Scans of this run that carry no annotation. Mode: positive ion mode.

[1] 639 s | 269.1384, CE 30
78.0060 816
132.2551 952
202.9330 999

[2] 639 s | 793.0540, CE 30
86.0963 236
95.0852 39
109.1010 22
135.1167 20
146.9816 999
147.9848 17
184.0732 155
465.2367 34
587.5031 251
588.5075 88
609.4849 651
610.4880 305
733.4781 297
734.4797 135

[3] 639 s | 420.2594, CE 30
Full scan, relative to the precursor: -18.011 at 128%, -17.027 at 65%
56.7425 813
78.4318 902
296.9623 999

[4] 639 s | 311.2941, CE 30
441.7175 837
557.8246 999
731.9311 956
854.3988 823
1029.9567 958
1109.8372 889
1334.2032 861
1338.1002 823
1467.2549 856
1654.4675 860
1752.4777 835
2569.5903 795
3090.0588 951
3437.1946 959

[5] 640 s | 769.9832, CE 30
86.0962 24
124.9993 12
184.0732 999

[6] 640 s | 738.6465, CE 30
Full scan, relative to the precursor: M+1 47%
86.0962 26
124.9996 14
184.0733 999
185.0762 15

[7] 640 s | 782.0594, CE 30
86.0963 39
124.9999 14
146.9811 18
170.0574 22
184.0732 999
327.2871 12
612.5082 50
613.5106 15

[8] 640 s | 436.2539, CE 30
51.6900 999
52.4000 896
81.3293 907
149.0242 930
275.7974 939

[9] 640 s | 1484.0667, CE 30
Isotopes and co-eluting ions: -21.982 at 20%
184.0730 999
185.0765 125
391.4362 39
571.4749 64
754.5494 72
770.5730 58
772.5686 64
1375.1980 45

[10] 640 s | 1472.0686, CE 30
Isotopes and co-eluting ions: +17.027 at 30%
173.0181 28
184.0731 999
185.0763 107
231.0976 26

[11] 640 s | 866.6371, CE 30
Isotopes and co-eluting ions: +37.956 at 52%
184.0730 999
194.2101 76
298.1066 85
701.3889 77

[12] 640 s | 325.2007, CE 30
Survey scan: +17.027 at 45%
76.5721 780
109.6217 844
129.2018 999

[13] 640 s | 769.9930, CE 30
86.0963 23
124.9993 12
184.0732 999

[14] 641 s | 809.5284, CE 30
86.0962 36
124.9995 21
184.0732 999
185.0764 103

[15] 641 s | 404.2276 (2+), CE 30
125.9845 639
205.5114 782
240.8051 651
319.1932 999
427.6907 767
446.1585 585

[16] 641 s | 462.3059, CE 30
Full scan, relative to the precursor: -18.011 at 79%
51.9611 999
54.0766 977
77.0747 940
180.8339 883

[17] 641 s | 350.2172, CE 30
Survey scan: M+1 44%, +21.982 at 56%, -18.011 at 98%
65.8330 847
103.3001 999
176.3785 868
318.3129 849
323.5377 867

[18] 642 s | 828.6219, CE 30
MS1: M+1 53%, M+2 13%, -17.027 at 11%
184.0730 999
185.0775 15
770.5731 59

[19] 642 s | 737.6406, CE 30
86.0962 25
104.1068 10
124.9992 13
184.0731 999

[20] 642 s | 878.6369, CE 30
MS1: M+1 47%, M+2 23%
184.0731 999
185.0769 29
234.7449 22
548.1428 29
696.5774 29
820.5980 49

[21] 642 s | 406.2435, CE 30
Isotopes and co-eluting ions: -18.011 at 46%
65.0213 829
85.8780 958
92.0976 999
214.9496 822

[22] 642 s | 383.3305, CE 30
79.0193 254
108.9339 239
139.9106 215
383.3304 999

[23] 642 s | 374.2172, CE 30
101.1801 787
117.2308 799
182.2738 999
201.7567 857

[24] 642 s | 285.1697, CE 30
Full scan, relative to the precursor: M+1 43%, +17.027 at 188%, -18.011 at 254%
55.5005 807
61.1867 751
62.3086 961
76.6285 830
77.3853 744
78.7841 719
175.4104 999
176.5235 899
183.8506 862
185.5300 885

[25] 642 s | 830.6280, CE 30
108.8828 101
146.9814 609
184.0733 999
185.0764 123
556.1398 117
559.4310 117
648.5043 726
772.4943 321

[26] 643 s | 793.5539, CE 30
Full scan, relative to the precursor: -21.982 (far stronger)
86.0962 85
95.0850 13
124.9997 18
146.9816 235
170.0571 21
184.0730 999
587.4979 14
588.5044 57
609.4807 45
610.4879 163
625.5189 68
733.4750 15
734.4816 73
793.5544 61

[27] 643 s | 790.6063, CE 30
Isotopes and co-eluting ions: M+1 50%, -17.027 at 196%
89.0842 28
184.0730 999
217.1963 25
246.1036 24
365.3039 47
649.5231 99
732.5522 67

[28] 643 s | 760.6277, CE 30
86.0962 40
124.9994 17
184.0730 999
185.0765 254
186.0775 97
577.5626 56
701.5507 31

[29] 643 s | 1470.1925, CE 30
184.0732 999
197.9470 54
259.7372 50
394.2878 52
456.9932 50

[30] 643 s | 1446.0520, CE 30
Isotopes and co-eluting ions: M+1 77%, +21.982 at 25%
184.0731 999
185.0762 39
701.4946 35
732.5530 97

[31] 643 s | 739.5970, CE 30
86.0963 26
124.9997 12
184.0732 999
185.0766 95
339.2884 14
599.5031 84

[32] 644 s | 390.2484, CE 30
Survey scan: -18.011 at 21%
62.1365 119
115.9492 113
118.8922 112
126.5821 114
149.0234 999
151.5455 119
167.7344 128

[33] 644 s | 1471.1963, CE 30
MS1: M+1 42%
182.0353 27
184.0731 999
260.1748 23
288.8755 24
732.5614 28
758.5739 37

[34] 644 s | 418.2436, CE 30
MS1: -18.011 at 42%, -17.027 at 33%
73.9846 883
118.0025 971
122.1027 901
205.9051 999
403.9606 985

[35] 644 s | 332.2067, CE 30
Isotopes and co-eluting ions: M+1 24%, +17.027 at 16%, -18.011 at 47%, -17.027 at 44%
56.3714 868
64.4995 798
66.6852 818
73.0105 987
79.0998 851
96.4066 848
100.4637 999
140.0084 924
185.7653 941

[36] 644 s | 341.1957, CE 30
50.8657 939
84.0602 909
112.7864 987
136.2316 999
293.5759 948

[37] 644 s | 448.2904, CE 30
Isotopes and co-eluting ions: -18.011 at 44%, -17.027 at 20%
88.1119 999
378.1913 546

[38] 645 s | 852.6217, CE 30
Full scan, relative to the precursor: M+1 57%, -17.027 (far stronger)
104.0094 110
170.0591 158
184.0733 999
283.1204 100
314.1141 94
515.3910 109
533.6160 99
625.5184 740

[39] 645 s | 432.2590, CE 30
53.3374 445
59.3428 467
60.3154 482
60.5896 476
62.4095 408
88.1120 999
183.8899 490
202.0539 537

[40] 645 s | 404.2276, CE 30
73.2843 811
73.9289 865
99.0433 999
132.4707 970

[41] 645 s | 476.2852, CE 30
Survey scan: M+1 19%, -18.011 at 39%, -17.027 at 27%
58.4838 834
63.7549 863
73.4481 840
361.2498 891
391.4548 999

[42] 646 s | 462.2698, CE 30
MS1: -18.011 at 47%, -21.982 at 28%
71.5962 785
71.7456 853
73.3749 902
73.5837 999
74.9708 987
84.9495 869
88.2023 797
88.4388 878
91.4458 879
95.1782 913
158.3673 857
186.3483 910

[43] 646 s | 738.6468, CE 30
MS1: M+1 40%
86.0962 27
124.9995 14
184.0733 999
185.0768 15

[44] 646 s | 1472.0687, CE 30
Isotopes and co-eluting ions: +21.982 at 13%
184.0730 999
185.0764 18
732.5473 24
758.5675 59
759.5743 17
770.5677 17

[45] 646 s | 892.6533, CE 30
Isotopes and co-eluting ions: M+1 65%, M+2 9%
106.1839 40
184.0729 999
210.8203 40
834.6054 70

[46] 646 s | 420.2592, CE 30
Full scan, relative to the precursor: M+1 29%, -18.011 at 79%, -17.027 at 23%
62.9515 896
89.3626 952
99.0433 999
261.4434 858

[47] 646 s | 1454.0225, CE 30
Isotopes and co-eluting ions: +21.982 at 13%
184.0734 368
200.7888 109
228.1520 109
286.2161 104
542.0828 131
561.4860 191
573.4903 835
599.5016 999
611.5084 238

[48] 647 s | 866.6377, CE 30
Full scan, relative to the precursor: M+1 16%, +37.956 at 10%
184.0734 999
562.1922 82
578.1268 90
611.5012 148

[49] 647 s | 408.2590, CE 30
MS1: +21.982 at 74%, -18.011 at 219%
64.8883 999
86.0179 884
92.9681 920
380.1405 867

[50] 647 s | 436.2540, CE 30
50.1871 430
52.5443 437
67.2567 411
89.0545 460
149.0229 999

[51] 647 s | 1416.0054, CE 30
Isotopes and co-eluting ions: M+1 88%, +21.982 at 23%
204.0517 199
561.4902 999
573.4907 747
877.7184 198
1411.3829 230

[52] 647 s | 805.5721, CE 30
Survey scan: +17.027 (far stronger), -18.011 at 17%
121.9859 58
146.9824 93
153.9628 69
184.0732 999
296.7700 63
509.1409 64
622.4908 107

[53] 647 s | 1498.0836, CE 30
184.0731 999
185.0776 25
758.5659 89
759.5755 11

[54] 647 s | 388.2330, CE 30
50.2060 512
51.5142 613
51.7041 411
59.0044 452
75.5934 545
88.1120 999
106.7833 491
269.9885 479

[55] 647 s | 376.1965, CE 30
70.9247 826
88.1120 999
130.0902 957
254.7449 931

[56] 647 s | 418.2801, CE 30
73.0521 999
88.1123 975
88.6760 911
124.4023 940
202.2634 946
204.5288 886

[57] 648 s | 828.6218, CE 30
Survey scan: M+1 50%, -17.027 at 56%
184.0733 999
185.9337 45
249.0780 39
370.6675 43

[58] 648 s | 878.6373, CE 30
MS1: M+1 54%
105.1347 43
145.4340 40
184.0731 999
210.1624 39

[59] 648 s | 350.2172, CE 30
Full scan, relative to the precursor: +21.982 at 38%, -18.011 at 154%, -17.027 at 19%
50.2224 758
50.5950 834
51.7760 742
58.7266 871
67.4371 870
69.2266 766
74.2579 999
79.2161 795
97.0750 764
157.7514 878
187.4052 801
230.9877 797

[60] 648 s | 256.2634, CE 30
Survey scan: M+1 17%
100.2516 214
118.7583 217
138.4320 206
192.1501 219
256.2616 999

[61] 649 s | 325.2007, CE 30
77.9860 960
153.9375 820
171.2002 947
253.8293 999

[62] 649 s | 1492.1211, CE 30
184.0733 999
185.0775 148
327.2910 258
330.9175 56
339.2885 110
459.1695 60
507.1216 51
599.5048 682
600.5052 466
611.5025 568
612.5030 463

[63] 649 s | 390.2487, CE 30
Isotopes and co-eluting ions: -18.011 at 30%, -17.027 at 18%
58.9744 152
149.0228 999
167.0332 180
290.0720 138

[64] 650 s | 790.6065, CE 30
184.0731 999
192.0171 143
226.1792 131
341.1766 207
568.8764 145
604.5388 377
649.5225 305

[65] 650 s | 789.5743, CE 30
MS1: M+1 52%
124.6773 191
131.6999 271
184.0733 999
603.5322 653

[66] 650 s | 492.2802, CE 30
58.8799 935
75.1016 770
85.0211 774
93.3572 956
94.7016 828
147.4234 903
217.8320 999
261.7037 858
300.5300 932

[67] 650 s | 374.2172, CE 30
54.2513 941
89.0916 999
103.6381 993
142.6964 956
192.7782 988
326.2566 926

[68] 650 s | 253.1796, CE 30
63.5537 843
78.4451 899
80.3005 915
92.1222 999
123.9056 898
199.4875 844

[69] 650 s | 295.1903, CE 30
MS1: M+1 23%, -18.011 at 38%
169.5031 999
246.8225 956

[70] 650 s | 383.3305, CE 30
79.5282 203
90.8399 199
95.7053 221
112.8361 190
143.4563 228
190.2516 239
247.6305 220
383.3294 999

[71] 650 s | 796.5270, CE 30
86.0962 32
124.9996 17
184.0733 999
185.0764 11

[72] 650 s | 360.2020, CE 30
86.9779 923
98.9776 938
100.9364 941
135.8456 999
177.7871 976

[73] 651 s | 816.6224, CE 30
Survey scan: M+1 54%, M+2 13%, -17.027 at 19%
86.0962 24
136.1182 15
182.1601 13
184.0731 999
455.3463 13
458.2661 16
601.6089 14
633.4822 16
758.5688 72
775.8621 15

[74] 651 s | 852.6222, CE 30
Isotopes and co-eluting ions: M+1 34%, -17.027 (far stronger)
139.1058 86
142.8977 82
170.0583 218
184.0733 300
625.5163 999

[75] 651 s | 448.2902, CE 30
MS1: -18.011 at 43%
81.8766 746
88.1119 932
207.1653 999
266.9462 943

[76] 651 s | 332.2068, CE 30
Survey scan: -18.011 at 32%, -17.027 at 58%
69.6028 922
81.5267 906
89.8441 945
111.9588 957
140.4436 999
157.9560 920
276.9563 983

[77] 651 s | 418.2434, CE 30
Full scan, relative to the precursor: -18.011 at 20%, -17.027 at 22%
57.7659 719
106.9128 816
127.3674 999

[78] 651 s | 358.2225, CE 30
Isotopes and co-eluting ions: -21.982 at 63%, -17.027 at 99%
57.8504 857
59.4107 893
64.4209 981
72.6161 962
78.6868 850
87.4460 921
101.3123 785
169.6647 803
185.7484 999

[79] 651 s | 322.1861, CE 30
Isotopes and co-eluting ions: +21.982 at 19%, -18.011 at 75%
87.4679 999
93.3000 909
148.7415 924

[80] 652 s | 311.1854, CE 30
68.5306 731
76.7020 999
91.8092 722
111.5915 774
214.6853 741

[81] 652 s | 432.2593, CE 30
80.3884 999
142.1985 857
191.7800 854
215.8260 877

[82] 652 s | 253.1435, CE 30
50.1461 708
55.8673 884
58.7976 826
62.2423 800
81.5548 695
92.6778 757
105.4177 999
184.2252 762

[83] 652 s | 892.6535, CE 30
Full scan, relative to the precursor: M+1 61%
184.0731 999
391.6979 25
572.5288 28
817.4650 32
834.6016 46

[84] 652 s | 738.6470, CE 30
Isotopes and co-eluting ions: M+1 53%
98.8722 27
184.0732 999
381.0232 29
437.7565 29

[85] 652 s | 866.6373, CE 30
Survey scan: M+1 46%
137.8491 50
184.0732 999
197.0945 48
225.2374 60
327.2924 52
611.5022 95
808.5894 68

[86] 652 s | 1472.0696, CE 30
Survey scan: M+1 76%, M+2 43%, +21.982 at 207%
184.0730 999
193.1171 65
614.2642 76
1212.6431 74

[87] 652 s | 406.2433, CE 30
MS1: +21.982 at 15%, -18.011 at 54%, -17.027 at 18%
52.9434 999
78.9298 969
332.3401 911
358.7311 921

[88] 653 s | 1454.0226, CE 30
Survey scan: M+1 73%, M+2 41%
561.4893 999
562.4889 481
611.5004 722
612.5095 705
777.7480 260

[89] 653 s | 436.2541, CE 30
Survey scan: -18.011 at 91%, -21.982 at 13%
67.7253 999
90.7726 796
93.2363 816
119.3417 804
149.0233 979
330.7019 788

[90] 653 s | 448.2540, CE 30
88.1121 999
90.9250 776
240.8096 676
289.2443 649
388.2881 757

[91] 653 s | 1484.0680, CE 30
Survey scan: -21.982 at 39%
184.0731 999
289.5425 111
322.0226 130

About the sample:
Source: Caenorhabditis elegans
Instrument: Thermo Orbitrap ID-X Tribrid
Genotype: wild type
Method: positive mode lipidomics, C18
Medium: NGM plates with OP50, 51 mM NaCl
Material: whole worms (day 1 adults)
Time: day 1 adult
Sample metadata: sample source: C.Elegans tissue
Title: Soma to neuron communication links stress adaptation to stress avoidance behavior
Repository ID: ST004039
